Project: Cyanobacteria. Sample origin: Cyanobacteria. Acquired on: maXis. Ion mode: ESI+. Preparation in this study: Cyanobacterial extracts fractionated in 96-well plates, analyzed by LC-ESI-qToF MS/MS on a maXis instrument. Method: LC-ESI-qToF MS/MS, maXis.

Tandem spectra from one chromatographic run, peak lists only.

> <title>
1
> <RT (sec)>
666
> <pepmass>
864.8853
m/z (Th)	Rel. Int. (%)
226.952	100.0
158.962	92.8
660.467	92.8
363.925	82.5
388.851	79.4
430.914	78.4
403.278	63.9
609.261	63.9
367.288	58.8
313.036	57.7
446.285	55.7
389.847	54.6
579.846	54.6
294.942	52.6
827.581	52.6
239.942	49.5
661.920	48.5
785.092	47.4
712.458	46.4
661.465	45.4
675.281	45.4
438.147	44.3
522.599	44.3
728.512	44.3
657.474	43.3
494.558	42.3
553.298	42.3
729.438	42.3
732.544	42.3
301.216	41.2
404.906	41.2
592.912	41.2
634.868	41.2
861.456	41.2
862.473	41.2
583.245	40.2
END

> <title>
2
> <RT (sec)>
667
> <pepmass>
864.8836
m/z (Th)	Rel. Int. (%)
226.952	100.0
861.654	26.8
592.820	25.3
430.917	25.0
796.767	24.3
816.553	22.9
522.591	22.1
795.573	22.1
583.268	21.8
660.811	21.8
133.064	20.4
91.078	19.6
402.004	19.6
629.089	18.9
853.584	18.9
235.134	18.6
531.336	18.6
828.294	18.6
208.132	18.2
792.014	18.2
157.122	17.9
350.873	17.9
780.504	17.9
853.061	17.5
843.112	17.1
852.050	16.8
863.062	16.8
441.288	16.1
465.090	16.1
498.896	16.1
831.052	16.1
216.926	15.7
352.148	15.7
707.034	15.7
294.939	15.4
500.314	15.4
END

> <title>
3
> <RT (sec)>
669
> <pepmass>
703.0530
m/z (Th)	Rel. Int. (%)
226.951	100.0
430.915	80.9
362.926	42.3
158.964	35.5
669.460	25.4
669.967	23.2
498.903	21.7
566.893	21.7
634.900	16.7
687.435	16.7
431.918	15.8
670.468	14.9
345.162	13.4
701.397	13.2
305.172	12.9
194.125	12.1
249.017	11.4
373.211	11.4
670.168	11.4
687.045	11.4
227.955	11.0
526.332	11.0
568.158	10.7
576.880	10.5
487.302	10.3
495.555	10.3
620.914	10.3
90.974	10.1
189.165	10.1
359.230	9.9
361.134	9.9
541.355	9.9
161.027	9.6
216.924	9.6
431.303	9.6
432.278	9.6
END

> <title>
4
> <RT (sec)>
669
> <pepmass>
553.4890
m/z (Th)	Rel. Int. (%)
497.279	100.0
498.281	21.2
508.547	13.2
550.627	12.6
551.631	11.1
551.347	10.7
499.282	9.6
226.953	8.2
509.537	7.0
441.216	5.6
538.299	4.6
284.293	4.5
283.273	4.4
386.150	4.2
551.844	4.1
253.096	4.1
235.051	3.9
265.251	3.9
442.222	3.6
282.321	3.5
538.331	3.5
244.124	3.4
113.133	3.4
228.269	3.4
313.198	3.4
420.883	3.4
497.368	3.3
373.988	3.2
452.528	3.2
497.195	3.2
148.086	3.1
499.171	3.1
147.008	3.1
254.278	3.1
255.281	3.1
352.898	3.1
END

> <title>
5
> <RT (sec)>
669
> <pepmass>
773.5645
m/z (Th)	Rel. Int. (%)
226.951	100.0
566.890	35.3
362.927	31.3
430.912	30.1
158.964	28.8
498.903	21.6
634.874	19.8
495.568	18.9
417.014	18.1
147.115	17.2
771.495	15.8
494.566	14.1
541.859	13.4
765.719	13.2
308.225	13.0
770.997	12.2
451.288	12.0
770.270	12.0
772.050	11.3
473.073	11.1
758.446	11.1
769.511	10.5
274.175	9.9
442.297	9.9
520.201	9.9
743.988	9.9
497.818	9.7
244.171	9.5
445.785	9.5
770.014	9.5
269.118	9.2
582.408	9.2
628.393	9.2
266.176	9.0
769.305	9.0
360.948	8.8
END

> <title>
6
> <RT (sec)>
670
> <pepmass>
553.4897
m/z (Th)	Rel. Int. (%)
497.278	100.0
498.282	38.3
508.542	14.5
499.290	11.5
550.628	9.2
441.214	7.5
551.625	6.8
509.547	5.4
551.349	4.3
551.047	3.4
515.287	3.1
551.579	2.9
442.215	2.6
496.889	2.4
282.322	2.3
422.452	2.2
508.662	2.2
214.149	2.2
226.953	2.2
254.050	2.2
144.075	2.1
518.351	2.0
END

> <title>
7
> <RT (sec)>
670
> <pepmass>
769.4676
m/z (Th)	Rel. Int. (%)
226.950	100.0
634.874	32.3
362.927	21.6
498.905	19.5
430.914	15.2
566.891	15.2
702.895	11.6
766.515	11.0
765.491	9.7
767.506	9.4
417.010	8.5
755.496	8.5
500.902	8.3
628.427	8.2
499.906	8.0
766.854	8.0
759.800	7.7
765.851	7.7
473.232	7.6
251.119	7.4
227.954	7.3
591.397	7.3
612.578	7.3
673.107	7.3
384.343	7.1
625.035	7.1
685.443	7.1
447.299	7.0
732.782	7.0
508.981	6.8
364.935	6.7
420.891	6.7
494.576	6.7
671.425	6.5
277.135	6.4
594.381	6.4
END

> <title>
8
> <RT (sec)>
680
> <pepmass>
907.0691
m/z (Th)	Rel. Int. (%)
226.952	100.0
430.916	35.5
362.925	28.0
702.858	26.5
402.368	24.1
158.964	17.6
583.256	17.3
838.842	16.7
566.883	15.1
634.874	14.9
839.494	14.9
522.600	13.7
840.494	11.4
159.971	10.8
227.007	10.8
691.664	10.4
211.132	10.2
527.132	10.0
904.594	10.0
894.134	9.8
312.295	9.6
699.809	9.4
568.889	9.2
300.034	9.0
523.575	9.0
453.291	8.8
506.176	8.8
598.825	8.6
843.486	8.6
135.053	8.4
498.906	8.4
558.931	8.4
164.934	8.2
227.955	8.2
355.076	8.2
429.319	8.0
END

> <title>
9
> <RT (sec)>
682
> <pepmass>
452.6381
m/z (Th)	Rel. Int. (%)
366.973	100.0
385.258	96.2
242.279	82.7
257.308	80.8
249.046	78.8
392.378	76.9
382.307	73.1
270.976	71.2
385.180	71.2
413.254	71.2
450.394	67.3
230.246	59.6
END

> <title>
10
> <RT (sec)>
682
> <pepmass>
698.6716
m/z (Th)	Rel. Int. (%)
226.952	100.0
566.889	77.7
430.912	58.7
311.294	51.8
158.964	48.5
695.969	38.0
696.473	32.8
362.927	29.2
696.733	26.9
498.899	24.3
634.877	21.6
696.211	21.0
670.875	20.7
696.977	20.3
227.958	20.0
285.034	18.0
437.774	18.0
597.900	18.0
687.562	17.4
162.947	17.1
361.240	17.1
686.466	17.1
294.938	16.7
115.072	16.4
220.160	16.4
341.248	15.7
526.844	15.7
567.012	15.7
665.408	15.7
439.307	15.4
309.901	15.1
363.877	14.8
685.216	14.8
495.578	14.4
694.911	14.4
312.302	14.1
END

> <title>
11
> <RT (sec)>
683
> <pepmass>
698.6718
m/z (Th)	Rel. Int. (%)
226.951	100.0
430.915	42.1
566.891	23.4
158.961	21.1
695.951	15.4
498.917	15.2
634.889	13.4
696.968	13.0
425.127	11.7
185.139	11.5
696.714	10.8
312.150	10.3
583.369	10.3
294.948	10.1
357.144	9.9
392.890	9.9
539.598	9.9
678.130	9.9
696.380	9.7
518.846	9.5
561.113	9.5
430.965	9.3
149.961	9.2
491.149	9.0
652.583	8.8
122.093	8.6
422.960	8.6
563.511	8.6
379.236	8.4
589.899	8.4
417.210	8.2
541.360	8.2
546.827	8.2
156.985	8.1
422.879	8.1
606.159	8.1
END

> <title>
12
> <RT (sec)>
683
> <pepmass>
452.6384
m/z (Th)	Rel. Int. (%)
252.885	100.0
243.305	84.6
256.307	72.3
385.173	70.7
333.046	69.2
449.765	69.2
226.256	66.1
228.239	66.1
414.265	66.1
320.857	64.6
198.219	63.1
228.272	61.5
315.103	61.5
449.448	60.0
188.982	58.5
408.824	56.9
450.503	56.9
450.989	56.9
371.177	49.2
END

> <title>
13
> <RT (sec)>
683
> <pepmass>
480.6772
m/z (Th)	Rel. Int. (%)
457.864	100.0
445.274	91.1
254.247	82.1
477.984	82.1
257.267	78.6
158.969	76.8
226.948	76.8
410.858	76.8
478.532	75.0
257.311	71.4
421.905	71.4
478.497	67.9
366.896	66.1
441.285	66.1
441.039	64.3
END

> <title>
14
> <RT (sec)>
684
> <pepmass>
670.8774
m/z (Th)	Rel. Int. (%)
226.953	100.0
158.965	80.2
667.523	45.8
362.923	45.2
532.351	33.1
227.952	30.7
634.407	30.1
636.368	29.5
242.117	28.9
283.264	28.9
668.655	28.3
311.291	27.1
605.889	26.5
635.385	26.5
216.921	25.9
331.210	25.9
358.375	24.1
667.482	23.5
361.897	22.9
363.937	22.9
468.298	22.3
556.856	22.3
604.582	22.3
669.025	22.3
430.770	21.7
605.419	21.7
183.098	21.1
498.900	21.1
630.489	21.1
667.568	21.1
430.923	20.5
499.898	20.5
667.715	20.5
667.990	20.5
END

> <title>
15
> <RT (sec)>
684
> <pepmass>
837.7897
m/z (Th)	Rel. Int. (%)
226.952	100.0
362.924	33.8
430.911	30.3
294.937	28.5
498.896	27.1
702.860	26.5
566.884	26.2
805.536	16.2
770.840	14.8
227.955	10.4
635.871	10.3
710.458	10.3
634.872	9.3
179.111	8.8
540.855	8.4
569.914	8.4
835.925	8.4
835.057	8.2
702.930	8.0
524.480	7.7
757.942	7.6
833.807	7.6
116.126	7.4
274.178	7.4
363.933	7.4
446.794	7.4
536.316	7.4
499.917	7.3
834.557	7.3
296.905	7.1
681.708	7.1
686.793	7.1
570.375	6.9
704.985	6.9
794.711	6.9
422.873	6.8
END

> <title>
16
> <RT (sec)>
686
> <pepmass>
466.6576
m/z (Th)	Rel. Int. (%)
226.951	100.0
464.521	39.9
463.796	32.9
284.302	31.0
227.957	29.7
295.153	27.9
404.150	27.9
158.958	24.7
354.809	24.0
437.960	23.4
270.327	22.2
265.957	17.1
END

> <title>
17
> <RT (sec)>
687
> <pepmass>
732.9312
m/z (Th)	Rel. Int. (%)
430.912	100.0
226.951	72.9
698.485	72.5
362.923	47.5
730.644	40.0
522.579	34.6
566.888	33.6
453.523	26.8
498.908	26.1
630.090	24.3
698.993	23.2
592.814	22.9
666.860	21.4
495.072	20.4
727.498	20.4
661.031	20.0
670.962	20.0
294.941	19.6
363.929	19.3
494.559	19.3
495.572	19.3
682.634	19.3
696.207	18.6
721.815	18.6
728.870	18.6
598.824	18.2
707.468	17.9
707.872	17.9
END

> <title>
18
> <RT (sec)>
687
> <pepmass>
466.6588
m/z (Th)	Rel. Int. (%)
186.884	100.0
352.803	90.7
351.168	85.2
361.315	81.5
121.101	79.6
323.360	79.6
195.147	77.8
464.778	77.8
65.952	75.9
226.954	75.9
464.242	75.9
170.102	74.1
270.288	74.1
378.387	74.1
267.030	72.2
464.187	70.4
329.157	64.8
242.285	59.3
464.521	48.2
END

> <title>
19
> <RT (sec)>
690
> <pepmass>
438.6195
m/z (Th)	Rel. Int. (%)
371.161	100.0
321.867	49.1
158.964	42.9
226.950	39.3
372.163	34.8
301.170	33.9
355.346	33.9
260.989	31.3
354.975	31.3
END

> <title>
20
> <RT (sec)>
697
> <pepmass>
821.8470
m/z (Th)	Rel. Int. (%)
227.038	100.0
805.856	48.7
806.333	44.8
753.842	40.8
785.835	32.8
497.492	30.3
387.054	29.8
538.136	27.9
818.560	25.9
571.108	25.4
745.759	25.4
806.850	25.4
431.065	24.4
423.052	23.9
806.121	23.9
499.082	22.9
227.079	22.4
401.046	22.4
478.288	22.4
641.654	22.4
711.410	22.4
818.457	22.4
415.027	21.9
658.816	21.9
819.887	21.9
284.282	21.4
519.534	21.4
618.611	21.4
620.131	21.4
626.665	21.4
666.700	21.4
754.843	21.4
790.843	21.4
462.231	20.9
518.124	20.9
609.650	20.9
END

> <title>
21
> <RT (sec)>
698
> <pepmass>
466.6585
m/z (Th)	Rel. Int. (%)
242.285	100.0
158.965	90.7
430.911	77.9
464.518	74.4
463.790	73.3
331.722	70.9
159.089	61.6
347.803	60.4
403.311	59.3
391.079	56.9
237.092	55.8
315.368	54.6
463.273	54.6
362.938	53.5
464.888	53.5
313.984	52.3
365.278	52.3
450.318	50.0
424.455	48.8
226.953	47.6
357.145	47.6
90.976	46.5
140.084	46.5
338.716	44.2
460.435	44.2
464.788	44.2
277.172	43.0
357.088	43.0
461.285	43.0
106.964	41.8
330.165	41.8
447.898	41.8
END

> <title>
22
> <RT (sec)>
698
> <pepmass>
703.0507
m/z (Th)	Rel. Int. (%)
226.950	100.0
430.916	62.4
158.963	33.2
362.924	22.4
566.885	14.9
431.914	14.4
700.495	13.5
228.953	12.3
294.931	12.3
700.002	11.9
498.899	11.4
698.990	11.4
227.951	10.1
687.274	9.6
259.169	9.3
358.240	9.3
462.004	8.3
701.537	8.3
695.834	8.0
534.779	7.7
362.981	7.5
570.343	7.5
669.442	7.5
125.095	7.2
507.134	7.2
701.243	7.2
699.489	7.0
142.936	6.9
216.919	6.9
233.822	6.9
498.825	6.9
475.304	6.7
567.884	6.7
614.038	6.7
665.865	6.7
668.753	6.7
END

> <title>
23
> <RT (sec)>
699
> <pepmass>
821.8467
m/z (Th)	Rel. Int. (%)
226.953	100.0
265.962	41.0
754.548	36.6
753.556	36.1
577.373	35.1
819.483	34.1
522.598	30.7
186.129	28.8
346.227	28.3
413.261	28.3
207.104	27.8
447.291	27.8
272.314	24.9
685.434	24.9
818.569	24.9
752.121	24.4
794.522	24.4
430.929	23.9
784.036	23.4
819.782	23.4
460.282	22.4
158.963	21.9
361.751	21.9
496.562	21.9
501.553	21.9
588.368	21.9
388.847	21.5
517.849	21.5
700.455	21.5
803.464	21.0
466.539	20.5
504.311	20.5
639.852	20.5
758.503	20.5
438.232	20.0
566.875	20.0
END

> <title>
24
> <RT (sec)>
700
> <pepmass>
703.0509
m/z (Th)	Rel. Int. (%)
430.914	100.0
226.951	59.6
362.927	24.4
158.966	24.1
566.889	20.3
698.989	20.1
294.941	17.1
700.002	15.6
431.920	15.3
498.899	14.0
701.534	11.9
466.532	10.1
669.456	8.9
701.397	7.6
226.985	6.8
685.209	6.8
699.484	6.6
259.163	6.5
699.370	6.5
634.873	6.4
685.472	6.4
678.794	6.2
453.296	6.1
690.048	6.1
168.144	6.0
209.137	6.0
293.968	6.0
500.899	5.9
641.873	5.9
159.969	5.8
228.956	5.7
447.284	5.7
539.428	5.7
698.865	5.7
366.234	5.6
518.004	5.6
END

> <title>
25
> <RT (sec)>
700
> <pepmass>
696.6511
m/z (Th)	Rel. Int. (%)
226.951	100.0
311.293	53.4
475.311	48.9
696.653	48.9
369.918	47.4
669.640	47.4
693.546	45.1
253.164	42.1
533.357	42.1
558.856	39.9
354.874	39.1
692.826	39.1
694.961	39.1
681.420	38.4
569.341	36.8
593.191	36.1
294.934	35.3
437.167	35.3
693.484	35.3
208.136	34.6
289.181	34.6
693.151	34.6
296.944	33.8
562.398	33.8
143.107	33.1
526.274	33.1
563.437	32.3
663.921	32.3
512.553	31.6
412.894	30.8
421.889	30.8
489.828	30.8
665.470	30.8
END

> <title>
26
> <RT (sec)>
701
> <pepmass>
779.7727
m/z (Th)	Rel. Int. (%)
226.950	100.0
497.322	52.7
522.595	42.5
430.908	38.0
523.349	32.7
758.006	27.9
741.948	27.0
759.491	26.1
662.431	25.7
494.562	25.2
279.187	24.8
461.795	24.8
219.806	23.9
751.228	23.9
777.573	23.9
625.401	23.4
671.949	23.4
621.422	23.0
774.889	22.6
437.192	22.1
731.568	22.1
503.325	21.2
547.340	21.2
583.404	21.2
748.493	21.2
765.331	21.2
707.213	20.8
775.182	20.8
642.408	20.4
732.764	19.9
743.499	19.9
760.621	19.9
778.043	19.9
243.091	19.5
294.935	19.5
301.200	19.5
END

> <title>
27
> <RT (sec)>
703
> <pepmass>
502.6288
m/z (Th)	Rel. Int. (%)
227.039	100.0
500.715	54.0
388.999	34.4
499.556	33.9
184.959	32.3
297.063	29.6
439.331	29.6
490.002	28.0
219.258	26.5
456.113	26.5
472.432	26.5
462.707	25.4
153.171	24.3
385.319	23.8
229.069	22.8
298.107	22.2
392.177	22.2
463.174	22.2
363.063	21.7
365.074	21.2
185.960	20.6
500.552	20.6
288.351	19.6
301.324	19.0
445.012	19.0
488.211	19.0
END

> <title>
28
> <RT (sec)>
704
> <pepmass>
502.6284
m/z (Th)	Rel. Int. (%)
227.038	100.0
228.046	93.2
320.991	56.1
184.961	54.1
500.720	45.3
385.880	37.8
334.339	37.1
222.273	34.4
365.295	33.1
437.397	33.1
309.006	32.4
198.067	31.1
377.982	31.1
463.369	31.1
135.054	30.4
301.298	30.4
499.696	30.4
229.041	27.7
466.506	27.7
161.032	27.0
163.005	27.0
371.302	27.0
386.342	27.0
439.321	27.0
498.940	27.0
299.144	26.3
468.464	26.3
363.070	25.7
433.404	25.0
END

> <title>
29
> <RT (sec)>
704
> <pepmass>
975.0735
m/z (Th)	Rel. Int. (%)
494.758	100.0
431.081	72.2
495.763	47.2
227.042	31.1
839.163	28.7
363.072	27.1
703.149	19.4
567.116	15.9
295.056	14.8
907.172	14.6
437.357	14.3
159.022	13.2
771.145	11.9
840.182	11.7
466.712	10.6
704.172	10.2
839.830	9.7
736.721	9.3
404.308	9.1
162.077	8.8
186.190	8.6
496.763	8.6
206.100	8.4
201.028	8.2
223.783	8.2
220.243	8.0
430.777	8.0
489.063	8.0
337.052	7.9
490.728	7.9
436.928	7.7
836.080	7.5
918.260	7.5
971.025	7.5
705.144	7.3
905.095	7.3
END

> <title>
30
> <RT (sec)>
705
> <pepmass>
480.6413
m/z (Th)	Rel. Int. (%)
371.302	100.0
478.714	85.7
266.062	81.6
134.971	54.1
411.478	53.1
252.967	50.0
477.534	48.0
203.072	45.9
477.673	45.9
477.922	45.9
461.024	43.9
227.036	41.8
258.021	41.8
401.280	40.8
414.431	40.8
309.356	38.8
477.826	38.8
267.811	37.8
356.809	37.8
399.373	37.8
416.153	36.7
END

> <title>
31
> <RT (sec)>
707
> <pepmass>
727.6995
m/z (Th)	Rel. Int. (%)
685.708	100.0
227.042	60.3
696.728	59.2
686.708	49.7
715.759	47.3
567.110	38.5
363.059	36.7
237.261	36.1
409.431	33.7
173.225	32.0
699.160	32.0
175.002	31.4
354.030	31.4
385.338	31.4
725.720	31.4
385.900	30.8
331.011	30.2
584.170	30.2
696.240	29.6
687.706	29.0
687.929	29.0
201.023	28.4
422.045	28.4
511.518	27.8
707.255	27.8
620.087	27.2
407.127	26.6
703.761	26.6
323.115	26.0
389.018	26.0
661.717	26.0
461.517	25.4
555.592	25.4
657.628	25.4
698.744	25.4
159.026	24.3
END

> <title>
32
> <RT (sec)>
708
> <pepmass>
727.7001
m/z (Th)	Rel. Int. (%)
685.436	100.0
226.952	78.9
686.437	66.4
687.427	28.7
495.327	24.2
584.266	24.2
714.791	23.4
696.208	23.0
544.116	22.6
716.499	22.6
362.928	22.3
707.816	22.3
389.288	21.9
561.362	21.5
711.672	21.5
710.457	21.1
692.985	20.8
442.287	20.4
706.807	20.4
708.723	20.4
285.687	20.0
656.908	20.0
699.462	20.0
327.231	19.6
725.743	19.6
707.569	19.2
420.892	18.1
698.867	18.1
431.012	17.7
312.292	17.4
465.970	17.4
710.674	17.4
END

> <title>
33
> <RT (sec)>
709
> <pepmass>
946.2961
m/z (Th)	Rel. Int. (%)
466.537	100.0
467.538	47.6
226.951	30.6
362.924	15.2
430.916	15.2
468.541	11.9
158.965	11.0
415.775	9.0
602.401	9.0
412.762	8.3
440.172	8.3
324.211	8.1
466.305	8.1
920.633	8.1
163.990	8.0
591.376	8.0
644.858	8.0
847.272	8.0
135.120	7.8
352.215	7.8
390.246	7.8
528.848	7.8
232.902	7.6
604.909	7.6
806.601	7.6
309.276	7.4
552.263	7.4
942.800	7.4
336.933	7.3
353.235	7.3
583.872	7.3
699.432	7.3
884.803	7.3
263.125	7.1
278.204	7.1
406.949	7.1
END

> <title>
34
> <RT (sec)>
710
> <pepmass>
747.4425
m/z (Th)	Rel. Int. (%)
709.386	100.0
710.382	28.8
744.835	26.5
711.388	24.3
226.951	19.2
494.573	18.8
745.430	16.5
362.931	15.8
722.150	15.8
732.750	14.9
744.255	14.0
200.951	13.5
325.882	13.5
553.859	13.0
608.872	13.0
529.036	12.8
158.968	12.6
662.949	12.6
745.828	12.4
543.345	11.7
650.432	11.7
696.120	11.7
716.323	11.7
119.089	11.0
466.812	10.8
651.874	10.8
743.446	10.8
146.117	10.5
227.945	10.5
611.405	10.5
97.068	10.3
744.185	10.3
512.311	10.1
711.220	10.1
679.502	9.8
466.541	9.6
END

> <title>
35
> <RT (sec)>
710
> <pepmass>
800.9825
m/z (Th)	Rel. Int. (%)
226.953	100.0
158.965	27.4
498.903	24.5
566.882	21.0
430.917	13.5
362.928	13.1
753.189	13.1
294.948	12.4
724.017	11.8
311.206	11.2
478.312	11.2
780.316	11.2
732.743	10.4
560.241	10.2
360.240	10.0
548.855	10.0
134.831	9.6
666.807	9.6
783.537	9.6
735.484	9.4
331.209	9.2
249.160	9.0
275.195	9.0
619.510	9.0
634.879	8.8
695.952	8.6
729.564	8.6
784.016	8.6
798.281	8.6
735.390	8.2
175.095	7.8
200.961	7.8
524.601	7.8
662.237	7.8
324.884	7.6
683.573	7.6
END

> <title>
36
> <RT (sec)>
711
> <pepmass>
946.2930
m/z (Th)	Rel. Int. (%)
466.537	100.0
467.540	59.4
226.954	42.8
336.925	16.8
265.960	15.9
468.536	15.9
498.918	14.4
651.452	12.9
593.396	11.4
294.940	11.0
811.343	11.0
447.293	10.8
270.970	10.5
470.326	10.5
595.399	10.5
418.005	10.3
450.995	10.3
323.219	9.9
905.356	9.9
943.955	9.9
203.161	9.7
325.207	9.7
364.953	9.5
430.918	9.5
576.205	9.5
158.962	9.2
159.964	9.0
621.393	9.0
290.198	8.8
711.045	8.8
432.916	8.6
852.527	8.6
448.190	8.4
452.509	8.4
556.850	8.4
585.291	8.4
END

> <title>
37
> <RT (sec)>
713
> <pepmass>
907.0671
m/z (Th)	Rel. Int. (%)
226.951	100.0
362.929	42.0
634.880	18.5
770.861	16.3
294.936	14.9
430.911	14.2
839.565	11.7
633.427	11.2
158.965	11.0
838.582	11.0
498.905	10.8
727.462	10.5
501.527	9.8
702.861	9.6
207.133	9.1
838.843	9.1
581.212	8.9
381.258	8.7
430.990	8.7
635.874	8.7
315.191	8.2
589.426	8.2
634.940	8.2
312.302	8.0
537.213	8.0
227.954	7.9
237.162	7.9
310.960	7.9
805.790	7.9
678.452	7.7
694.953	7.7
891.364	7.7
434.886	7.5
435.085	7.5
580.385	7.5
591.733	7.5
END

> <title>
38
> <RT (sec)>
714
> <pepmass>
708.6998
m/z (Th)	Rel. Int. (%)
495.264	100.0
663.454	65.4
551.329	44.6
664.460	37.2
496.269	34.2
439.204	21.1
607.389	18.5
552.330	18.1
440.202	11.9
608.393	11.4
705.470	9.9
553.332	9.5
665.457	9.5
497.267	6.4
226.947	6.4
384.137	4.6
383.139	4.4
695.970	4.3
363.169	4.0
707.121	3.7
308.187	3.5
705.536	3.5
251.045	3.4
553.056	3.4
609.394	3.4
644.520	3.4
548.354	3.3
602.901	3.3
569.332	3.2
201.951	3.2
493.321	3.2
495.918	3.2
270.953	3.1
433.852	3.1
151.108	3.0
672.751	3.0
END

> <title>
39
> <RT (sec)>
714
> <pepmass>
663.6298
m/z (Th)	Rel. Int. (%)
439.202	100.0
495.263	84.3
383.142	45.9
496.270	39.3
607.388	39.3
226.950	32.8
552.341	20.0
497.271	18.4
661.452	17.5
362.928	15.2
551.321	14.0
172.119	13.1
259.794	12.1
635.437	11.5
498.893	11.3
498.927	11.3
611.535	11.3
201.132	11.1
287.012	11.1
440.209	11.1
363.171	10.6
308.295	10.2
340.354	10.0
499.367	10.0
158.968	9.8
563.407	9.8
363.872	9.6
312.290	9.4
398.840	9.2
389.251	9.0
642.744	9.0
589.502	8.8
599.389	8.8
147.047	8.6
381.948	8.6
252.875	8.3
END

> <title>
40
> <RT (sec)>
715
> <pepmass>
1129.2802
m/z (Th)	Rel. Int. (%)
466.532	100.0
467.537	30.9
468.535	10.0
226.953	8.1
362.920	7.1
685.427	5.3
447.901	4.7
270.049	4.4
592.850	4.3
469.356	3.6
986.582	3.6
1090.940	3.6
930.246	3.5
448.925	3.4
228.951	3.3
1051.795	3.3
466.143	3.2
1046.775	3.2
770.836	3.1
855.806	3.1
234.159	3.1
795.385	3.1
283.122	3.0
430.912	3.0
687.451	3.0
457.013	2.9
601.168	2.9
754.447	2.9
940.806	2.9
1088.425	2.9
463.270	2.8
744.848	2.8
311.930	2.8
467.142	2.8
467.412	2.8
566.898	2.8
END
